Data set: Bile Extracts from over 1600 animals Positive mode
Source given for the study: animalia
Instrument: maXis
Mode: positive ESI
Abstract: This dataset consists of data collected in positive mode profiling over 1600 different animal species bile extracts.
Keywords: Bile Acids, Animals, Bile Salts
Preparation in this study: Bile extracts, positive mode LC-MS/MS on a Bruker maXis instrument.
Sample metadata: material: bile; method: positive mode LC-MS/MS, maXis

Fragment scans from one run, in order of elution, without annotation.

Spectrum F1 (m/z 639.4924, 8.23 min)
strong (>30%): 639.498
medium (5-30%): 637.457 622.485 621.481
weak (<5%): 623.532 623.477 622.445 306.281 283.261 147.104

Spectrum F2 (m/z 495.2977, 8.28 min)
strong (>30%): 495.296
weak (<5%): 493.373 493.337 493.297 417.364 244.833 227.077 226.958 185.117 158.965

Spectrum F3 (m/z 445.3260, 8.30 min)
strong (>30%): 445.330 443.378 178.081
medium (5-30%): 302.239 241.267 240.267 199.149 179.086 150.086 135.107

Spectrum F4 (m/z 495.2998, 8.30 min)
strong (>30%): 495.301
medium (5-30%): 493.354 254.275 158.965 158.948 134.070 110.059
weak (<5%): 184.075 175.140 109.084

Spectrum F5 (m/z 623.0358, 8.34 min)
strong (>30%): 623.036 621.454 540.003 477.991
medium (5-30%): 558.016 475.996 455.994 415.976 393.969 351.960

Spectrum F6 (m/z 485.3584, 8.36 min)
strong (>30%): 485.360
weak (<5%): 483.363 483.276 439.309 437.340 276.269 219.065 179.136 135.107 123.074

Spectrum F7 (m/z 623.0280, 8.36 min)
strong (>30%): 623.032 621.457 540.001
medium (5-30%): 558.021 541.013 477.989 475.995 455.982 413.975 393.962

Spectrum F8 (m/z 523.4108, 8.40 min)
strong (>30%): 523.411
medium (5-30%): 521.396 505.401
weak (<5%): 506.412 506.350 505.337 485.356 483.351 306.152 148.005

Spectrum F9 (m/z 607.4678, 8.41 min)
strong (>30%): 607.470 605.457
medium (5-30%): 605.400 590.447 589.459 589.428 587.442 401.295 200.949 184.070

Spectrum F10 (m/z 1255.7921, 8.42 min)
strong (>30%): 548.540 366.136 204.084
medium (5-30%): 872.646 550.537 549.542 530.525 264.265 205.092 186.074

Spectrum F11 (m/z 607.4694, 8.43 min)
strong (>30%): 607.469
medium (5-30%): 605.446 590.463 589.461 200.950
weak (<5%): 605.549 587.442 401.303 336.920 184.075

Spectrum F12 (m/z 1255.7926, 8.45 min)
strong (>30%): 549.539 548.540 366.138 204.085
medium (5-30%): 1034.697 530.527 367.139 264.265 205.089 186.072

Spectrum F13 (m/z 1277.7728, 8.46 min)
strong (>30%): 1277.784
medium (5-30%): 811.601 810.598 810.553 366.134
weak (<5%): 781.521 524.463 355.058 328.230 204.082

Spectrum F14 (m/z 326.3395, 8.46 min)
strong (>30%): 326.337
medium (5-30%): 102.085
weak (<5%): 158.073 111.109

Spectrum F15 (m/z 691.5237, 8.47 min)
strong (>30%): 691.525 689.492 184.073
medium (5-30%): 689.376 688.508 675.504 673.515 357.269 216.920
weak (<5%): 347.211

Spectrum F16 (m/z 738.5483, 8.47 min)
strong (>30%): 738.551
medium (5-30%): 736.578 736.523 735.563 735.525 735.461 682.465
weak (<5%): 734.560 558.469 147.999

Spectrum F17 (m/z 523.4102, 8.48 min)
strong (>30%): 523.411
medium (5-30%): 506.404 505.400 264.267
weak (<5%): 521.380 507.417 505.305 282.268 265.269 252.265

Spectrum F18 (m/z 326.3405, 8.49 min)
strong (>30%): 326.338
medium (5-30%): 116.104 102.085
weak (<5%): 284.283 256.248 201.193 172.152 144.139 122.097 102.058

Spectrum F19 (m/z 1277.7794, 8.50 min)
strong (>30%): 1277.784
medium (5-30%): 811.627 811.584 810.585 519.275
weak (<5%): 938.616 523.411 366.123 205.079 204.081

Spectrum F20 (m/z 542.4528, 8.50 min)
strong (>30%): 542.454
medium (5-30%): 540.527 539.531 539.403 311.300 300.289 284.293 282.278 256.262 200.948

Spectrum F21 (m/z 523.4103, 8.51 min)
strong (>30%): 523.411
medium (5-30%): 505.401
weak (<5%): 521.399 520.383 507.405 506.408 505.291 265.265 264.265 193.120

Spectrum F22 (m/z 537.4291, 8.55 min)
strong (>30%): 537.425
medium (5-30%): 535.403 200.949
weak (<5%): 535.531 535.357 534.484 505.418 284.302 282.274 256.260

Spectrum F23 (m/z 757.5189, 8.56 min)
strong (>30%): 184.070
medium (5-30%): 757.513 755.498 755.433 754.474 753.443 735.450 185.074
weak (<5%): 737.467

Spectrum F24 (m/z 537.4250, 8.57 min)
strong (>30%): 537.424
weak (<5%): 535.455 535.384 506.420 311.292 300.293 282.281 256.264 250.167 200.952

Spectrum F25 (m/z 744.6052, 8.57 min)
strong (>30%): 744.604
medium (5-30%): 742.632 741.557 624.557 624.527 336.923 200.957 184.072 148.108 121.060

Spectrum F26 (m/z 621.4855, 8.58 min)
strong (>30%): 621.488 619.446 540.003 477.986
medium (5-30%): 605.456 558.026 475.993 455.981 393.964 331.960

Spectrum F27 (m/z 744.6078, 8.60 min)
strong (>30%): 744.605
medium (5-30%): 742.528 625.537 624.551 336.926 216.170 200.950 184.072 148.109 121.062

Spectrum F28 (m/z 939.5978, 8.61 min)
strong (>30%): 939.597
medium (5-30%): 937.578
weak (<5%): 811.599 523.414 523.383 438.188 437.194 421.228 301.178 226.944

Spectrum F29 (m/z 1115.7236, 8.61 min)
strong (>30%): 1115.722
medium (5-30%): 811.578 810.607 226.950 204.083 198.127
weak (<5%): 640.447 607.465 543.001 270.981

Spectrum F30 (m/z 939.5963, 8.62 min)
strong (>30%): 939.600
medium (5-30%): 937.579
weak (<5%): 936.604 935.646 811.591 661.413 523.424 437.194 219.163 146.977
